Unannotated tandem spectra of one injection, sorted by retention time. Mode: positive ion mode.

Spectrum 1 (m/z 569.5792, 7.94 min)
551.2452 : 3%, 409.2884 : 11%, 408.2346 : 27%, 407.2338 : 100%, 389.2252 : 7%, 293.1928 : 4%, 268.1911 : 8%, 267.1945 : 42%, 265.1348 : 4%, 213.1723 : 4%

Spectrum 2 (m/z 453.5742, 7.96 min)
437.2380 : 48%, 436.2134 : 30%, 435.2030 : 100%, 419.2314 : 26%, 418.2200 : 24%, 417.2119 : 73%, 411.2518 : 13%, 409.2237 : 9%, 407.1494 : 9%, 399.2413 : 8%, 299.1522 : 11%, 291.1795 : 10%, 281.1328 : 12%, 263.1054 : 7%

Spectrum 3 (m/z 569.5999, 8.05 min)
409.2267 : 6%, 408.2463 : 34%, 407.2505 : 100%, 389.2472 : 6%, 377.2110 : 3%, 295.1679 : 3%, 293.1421 : 4%, 268.1506 : 5%, 267.1523 : 43%, 266.1428 : 3%, 265.1050 : 5%, 237.1526 : 4%, 223.1219 : 5%

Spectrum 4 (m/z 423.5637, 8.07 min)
407.2857 : 100%, 406.3085 : 23%, 405.2404 : 63%, 395.2652 : 21%, 389.2286 : 18%, 387.1533 : 16%, 369.1471 : 22%, 351.1706 : 22%, 349.1969 : 22%, 317.1262 : 14%, 295.1299 : 21%, 267.1313 : 15%, 243.1022 : 16%, 233.1287 : 14%

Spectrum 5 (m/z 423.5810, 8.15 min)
407.2594 : 14%, 406.2812 : 27%, 405.2450 : 100%, 394.2735 : 11%, 393.2208 : 33%, 387.2381 : 17%, 325.1887 : 30%, 307.1911 : 12%, 293.1657 : 13%, 281.1265 : 19%, 265.1904 : 10%, 263.1551 : 11%, 227.1631 : 11%, 199.1326 : 11%

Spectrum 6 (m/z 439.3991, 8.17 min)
423.2766 : 99%, 422.2758 : 16%, 421.2487 : 51%, 420.2180 : 14%, 405.2130 : 24%, 404.2597 : 25%, 403.2496 : 76%, 393.2618 : 11%, 385.2490 : 26%, 293.1361 : 27%, 268.1286 : 26%, 267.1580 : 100%, 265.1471 : 22%, 171.0998 : 10%

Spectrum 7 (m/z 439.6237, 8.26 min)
423.2249 : 100%, 422.2044 : 27%, 421.2374 : 96%, 420.2439 : 22%, 405.2656 : 34%, 404.2955 : 18%, 403.2190 : 29%, 393.1782 : 10%, 369.1843 : 16%, 355.1981 : 11%, 337.0756 : 12%, 285.1537 : 10%, 281.0572 : 10%, 267.1682 : 27%

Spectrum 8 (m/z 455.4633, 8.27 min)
439.2333 : 19%, 438.2352 : 27%, 437.2301 : 100%, 436.2387 : 24%, 421.2208 : 5%, 420.1942 : 6%, 419.2216 : 36%, 418.2448 : 19%, 409.2961 : 7%, 392.2288 : 5%, 391.2575 : 6%, 283.1069 : 7%, 265.1316 : 9%, 213.1407 : 7%

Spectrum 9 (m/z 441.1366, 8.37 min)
424.2372 : 28%, 423.2535 : 100%, 422.2673 : 9%, 421.2623 : 43%, 406.2277 : 15%, 405.2501 : 57%, 403.2521 : 10%, 395.2798 : 5%, 388.2582 : 4%, 387.2415 : 9%, 377.2201 : 6%, 269.1875 : 12%, 267.1758 : 8%, 259.1006 : 5%

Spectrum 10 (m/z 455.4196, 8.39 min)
439.2905 : 26%, 438.2762 : 30%, 437.1939 : 100%, 436.2323 : 15%, 421.1838 : 9%, 420.2170 : 13%, 419.2032 : 43%, 409.2877 : 12%, 401.2468 : 7%, 393.2484 : 7%, 391.2629 : 8%, 341.2534 : 7%, 283.1440 : 8%, 259.1616 : 7%

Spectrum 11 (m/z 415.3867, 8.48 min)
398.2149 : 7%, 397.1524 : 20%, 296.1162 : 7%, 295.0497 : 34%, 279.0914 : 8%, 277.0836 : 16%, 259.0074 : 5%, 247.0131 : 8%, 151.0444 : 4%, 144.9803 : 3%, 133.0587 : 15%, 127.0404 : 8%, 119.1395 : 100%, 115.1485 : 4%

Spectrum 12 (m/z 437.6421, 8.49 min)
421.2280 : 100%, 419.1600 : 10%, 403.2558 : 18%, 393.2100 : 28%, 375.2115 : 13%, 365.2193 : 6%, 303.1031 : 20%, 285.1415 : 12%, 284.1290 : 40%, 283.1512 : 32%, 281.1243 : 10%, 267.1866 : 20%, 243.1457 : 6%, 227.1713 : 7%

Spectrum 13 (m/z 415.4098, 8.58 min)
397.1351 : 22%, 314.2551 : 6%, 296.0280 : 4%, 295.0792 : 38%, 279.0864 : 6%, 277.1016 : 14%, 259.0715 : 6%, 247.0000 : 9%, 151.0863 : 4%, 133.0549 : 16%, 127.0450 : 8%, 120.1210 : 8%, 119.1266 : 100%

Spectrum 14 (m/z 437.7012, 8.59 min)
421.2112 : 100%, 420.2357 : 11%, 419.2599 : 41%, 403.2498 : 16%, 393.2379 : 14%, 311.2183 : 8%, 303.1235 : 8%, 293.1907 : 6%, 285.1365 : 8%, 284.1489 : 12%, 283.1430 : 12%, 281.1310 : 7%, 265.1855 : 6%, 263.1350 : 9%

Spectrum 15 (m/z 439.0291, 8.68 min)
422.2502 : 27%, 421.2019 : 100%, 420.2438 : 6%, 419.2358 : 17%, 404.2413 : 5%, 403.2571 : 14%, 393.2480 : 10%, 311.1692 : 6%, 285.1863 : 12%, 284.1752 : 6%, 283.1285 : 9%, 281.1511 : 7%, 265.1676 : 7%, 173.0728 : 5%

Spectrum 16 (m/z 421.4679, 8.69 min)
405.3172 : 20%, 404.2089 : 21%, 403.2235 : 100%, 402.2110 : 35%, 393.1423 : 13%, 385.2100 : 15%, 375.2068 : 21%, 359.2256 : 11%, 311.1792 : 25%, 309.1537 : 15%, 283.1422 : 16%, 267.1362 : 21%, 265.0834 : 14%, 173.1039 : 12%

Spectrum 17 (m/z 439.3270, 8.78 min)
422.2123 : 31%, 421.2047 : 100%, 420.2234 : 21%, 419.2478 : 21%, 404.2288 : 7%, 403.2112 : 22%, 393.2545 : 13%, 381.2863 : 7%, 293.1257 : 7%, 285.1824 : 18%, 283.1555 : 10%, 267.1363 : 8%, 263.2053 : 7%, 227.1350 : 9%

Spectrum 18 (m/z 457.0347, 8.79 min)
440.2456 : 24%, 439.2276 : 100%, 438.3010 : 13%, 437.2668 : 37%, 422.2539 : 15%, 421.2634 : 46%, 419.2589 : 20%, 411.3149 : 7%, 403.2605 : 7%, 393.2634 : 6%, 343.2687 : 7%, 285.1987 : 6%, 283.1512 : 6%, 249.1552 : 8%

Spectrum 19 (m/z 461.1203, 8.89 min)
444.2583 : 27%, 443.2765 : 100%, 442.3401 : 7%, 441.2526 : 19%, 426.3198 : 11%, 425.2851 : 32%, 424.2607 : 3%, 423.3292 : 7%, 383.2552 : 4%, 285.1680 : 6%, 283.1316 : 4%, 207.1201 : 10%

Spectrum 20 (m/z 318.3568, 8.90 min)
300.2526 : 100%, 299.1361 : 24%, 283.2713 : 12%, 282.2395 : 44%, 264.2336 : 8%, 261.1030 : 15%, 257.1688 : 15%, 247.1882 : 20%, 233.1721 : 9%, 201.1361 : 32%, 193.0753 : 12%, 173.1638 : 7%, 159.1475 : 8%, 149.0988 : 11%

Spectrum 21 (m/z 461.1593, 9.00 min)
444.2517 : 30%, 443.2742 : 100%, 442.3140 : 28%, 441.2360 : 87%, 426.2803 : 6%, 425.2784 : 23%, 424.2842 : 10%, 423.2836 : 24%, 405.2456 : 12%, 341.1779 : 5%, 283.1551 : 7%, 271.1082 : 5%, 207.1060 : 8%, 189.1285 : 6%

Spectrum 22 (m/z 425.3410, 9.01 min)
408.2365 : 33%, 407.2320 : 100%, 406.2903 : 20%, 389.2450 : 29%, 367.2215 : 33%, 349.2576 : 18%, 337.1803 : 22%, 319.1735 : 21%, 270.1712 : 20%, 269.1608 : 90%, 267.1439 : 25%, 251.1363 : 22%, 241.1029 : 16%, 211.1529 : 38%

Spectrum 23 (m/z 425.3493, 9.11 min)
408.2875 : 31%, 407.2290 : 100%, 406.2308 : 17%, 405.2407 : 36%, 395.2497 : 9%, 389.2703 : 18%, 295.1975 : 14%, 283.1746 : 18%, 281.1733 : 12%, 269.1483 : 39%, 265.1573 : 11%, 241.1391 : 14%, 229.1074 : 15%, 211.1528 : 14%

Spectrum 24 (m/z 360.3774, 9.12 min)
343.2549 : 16%, 342.1811 : 49%, 331.1395 : 6%, 323.0682 : 6%, 319.2609 : 7%, 318.2056 : 50%, 300.2648 : 5%, 299.1978 : 15%, 229.1046 : 11%, 228.0622 : 8%, 201.0432 : 11%, 196.1704 : 9%, 175.0907 : 7%, 156.0704 : 100%

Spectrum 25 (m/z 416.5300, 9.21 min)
399.2057 : 6%, 398.2166 : 16%, 397.2008 : 3%, 375.2378 : 8%, 374.2778 : 20%, 356.2619 : 3%, 299.2539 : 6%, 229.1233 : 9%, 213.0526 : 9%, 212.0811 : 100%, 195.0741 : 8%, 194.0660 : 47%, 152.0902 : 24%

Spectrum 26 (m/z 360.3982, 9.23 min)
349.1169 : 6%, 344.2504 : 7%, 343.2166 : 18%, 342.1846 : 100%, 341.1962 : 7%, 340.2515 : 5%, 324.3345 : 15%, 319.3227 : 5%, 318.2219 : 17%, 300.3591 : 10%, 282.3186 : 6%, 270.2310 : 11%, 229.1480 : 8%, 156.0917 : 46%

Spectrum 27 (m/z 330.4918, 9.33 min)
314.1440 : 3%, 313.2349 : 31%, 312.2491 : 100%, 295.2597 : 28%, 294.2703 : 76%, 285.2405 : 3%, 282.9279 : 3%, 269.1923 : 5%, 265.2490 : 4%, 256.2325 : 10%, 164.8970 : 3%

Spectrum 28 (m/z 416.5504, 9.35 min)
399.2596 : 21%, 398.2144 : 66%, 397.2402 : 20%, 375.2428 : 6%, 374.2542 : 33%, 356.2599 : 6%, 316.2726 : 6%, 299.2232 : 9%, 218.0909 : 6%, 213.0699 : 6%, 212.0929 : 100%, 195.0899 : 9%, 194.0568 : 42%, 152.1054 : 18%

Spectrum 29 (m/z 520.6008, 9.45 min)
504.4324 : 5%, 503.2792 : 21%, 502.3003 : 90%, 185.0771 : 8%, 184.0721 : 100%

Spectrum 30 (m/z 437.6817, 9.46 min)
419.2116 : 34%, 401.2381 : 17%, 396.2232 : 31%, 395.2019 : 100%, 283.1619 : 31%, 281.1385 : 10%, 268.1403 : 13%, 267.0717 : 12%, 265.1207 : 21%, 255.1328 : 27%, 227.0564 : 23%, 225.1138 : 27%, 193.0592 : 11%, 173.0821 : 12%

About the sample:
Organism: Fungi
Instrument: amaZon X
Preparation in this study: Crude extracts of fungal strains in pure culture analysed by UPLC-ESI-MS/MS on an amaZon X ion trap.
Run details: method: UPLC-ESI-MS/MS, amaZon X; setting: root endosphere isolate; material: crude extract of pure fungal culture
Study: Metabolomics-based chemotaxonomy of root endophytic fungi - UPLC-ESI-MS/MS dataset
Tags: Endophytes, Fungi
